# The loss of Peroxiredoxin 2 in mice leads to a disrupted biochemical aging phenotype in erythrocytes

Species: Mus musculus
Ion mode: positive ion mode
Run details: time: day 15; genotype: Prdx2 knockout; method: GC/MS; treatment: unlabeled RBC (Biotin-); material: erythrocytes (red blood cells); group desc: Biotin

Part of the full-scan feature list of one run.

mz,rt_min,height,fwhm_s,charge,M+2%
83.1,14.73,2.6e6,1,1,30
123.1,14.73,2.6e6,2,-,-
160.2,14.73,2.5e6,1,-,-
146.2,14.73,2.2e6,2,-,-
149.2,14.73,2.1e6,2,-,-
118.1,14.73,2.0e6,1,-,-
163.2,14.73,2.0e6,2,-,-
111.1,14.73,2.0e6,2,-,-
327.4,14.73,1.8e6,1,-,-
217.2,14.73,1.8e6,1,-,-
173.2,14.73,1.8e6,1,-,-
132.1,14.73,1.7e6,2,-,-
134.2,14.73,1.6e6,2,-,-
157.2,14.73,1.6e6,1,-,-
203.3,14.73,1.6e6,1,-,-
148.2,14.73,1.6e6,2,-,-
144.2,14.73,1.6e6,1,-,-
443.4,14.73,1.5e6,1,1,10
106.1,14.73,1.5e6,1,-,-
158.2,14.73,1.5e6,1,-,-
72.2,14.73,1.5e6,1,-,-
175.2,14.73,1.4e6,1,-,-
108.2,14.73,1.4e6,1,-,-
215.3,14.73,1.4e6,1,-,-
199.2,14.73,1.4e6,1,-,-
77.1,14.73,1.3e6,1,-,-
127.2,14.73,1.3e6,2,-,-
233.3,14.73,1.3e6,2,1,18
201.2,14.73,1.2e6,1,-,-
193.2,14.73,1.2e6,2,-,-
189.2,14.73,1.2e6,1,-,-
205.3,14.73,1.2e6,2,-,-
177.2,14.73,1.1e6,1,-,-
162.2,14.73,1.1e6,2,-,-
367.3,14.73,1.1e6,2,-,-
185.2,14.73,1.1e6,1,-,-
171.2,14.73,1.1e6,1,-,-
137.1,14.73,1.1e6,2,-,-
92.1,14.73,1.1e6,1,-,-
155.2,14.73,1.1e6,1,-,-
56.2,14.73,1.1e6,2,-,-
214.3,14.73,1.0e6,1,-,-
70.2,14.73,1.0e6,2,-,-
301.4,14.73,1.0e6,1,1,15
80.1,14.73,9.8e5,2,-,-
246.3,14.73,9.2e5,2,-,-
259.3,14.73,9.0e5,1,-,-
116.1,14.73,8.9e5,1,-,-
245.4,14.73,8.5e5,1,-,-
229.2,14.73,8.2e5,1,-,-
228.3,14.73,8.0e5,2,-,-
169.2,14.73,7.9e5,1,-,-
142.2,14.73,7.5e5,1,-,-
136.2,14.73,7.3e5,2,-,-
187.2,14.73,7.3e5,1,-,-
227.3,14.73,7.2e5,1,-,-
200.2,14.73,7.1e5,1,-,-
101.1,14.73,6.8e5,1,-,-
326.5,14.73,6.6e5,2,-,-
103.1,14.73,6.5e5,1,-,-
156.2,14.73,6.3e5,1,-,-
196.2,14.73,6.2e5,1,-,-
197.2,14.73,5.9e5,1,-,-
340.5,14.73,5.9e5,1,-,-
181.1,14.73,5.4e5,1,-,-
78.1,14.73,5.3e5,1,-,-
179.2,14.73,5.2e5,2,-,-
183.1,14.73,5.2e5,2,-,-
186.2,14.73,5.1e5,2,-,-
195.2,14.73,5.1e5,1,-,-
172.2,14.73,5.0e5,2,-,-
141.2,14.73,4.8e5,1,-,-
61.0,14.73,4.7e5,1,-,-
89.1,14.73,4.6e5,1,-,-
182.2,14.73,4.1e5,1,-,-
211.1,14.73,3.9e5,1,-,-
198.3,14.73,3.9e5,2,-,-
241.3,14.73,3.8e5,1,-,-
168.2,14.73,3.7e5,2,-,-
154.3,14.73,3.7e5,2,-,-
352.2,14.73,3.6e5,2,-,-
53.0,14.73,3.5e5,2,-,-
212.3,14.73,3.5e5,2,-,-
66.1,14.73,3.4e5,1,-,-
313.4,14.73,3.4e5,1,-,-
184.2,14.73,3.2e5,2,-,-
90.0,14.73,3.1e5,1,-,-
53.1,14.73,3.9e5,1,-,-
206.6,14.81,5.1e5,2,-,-
206.1,15.07,3.4e5,5,-,-
72.5,15.15,3.0e5,2,-,-
206.2,15.26,3.7e5,5,-,-
281.1,15.37,7.8e5,113,-,-
206.6,15.46,6.4e5,1,-,-
206.4,15.56,4.7e5,5,-,-
206.4,15.69,5.3e5,1,-,-
206.5,15.73,3.4e5,2,-,-
311.3,15.89,3.3e5,3,-,-
147.1,16.06,5.5e5,37,-,-
311.3,16.38,1.4e6,2,1,9
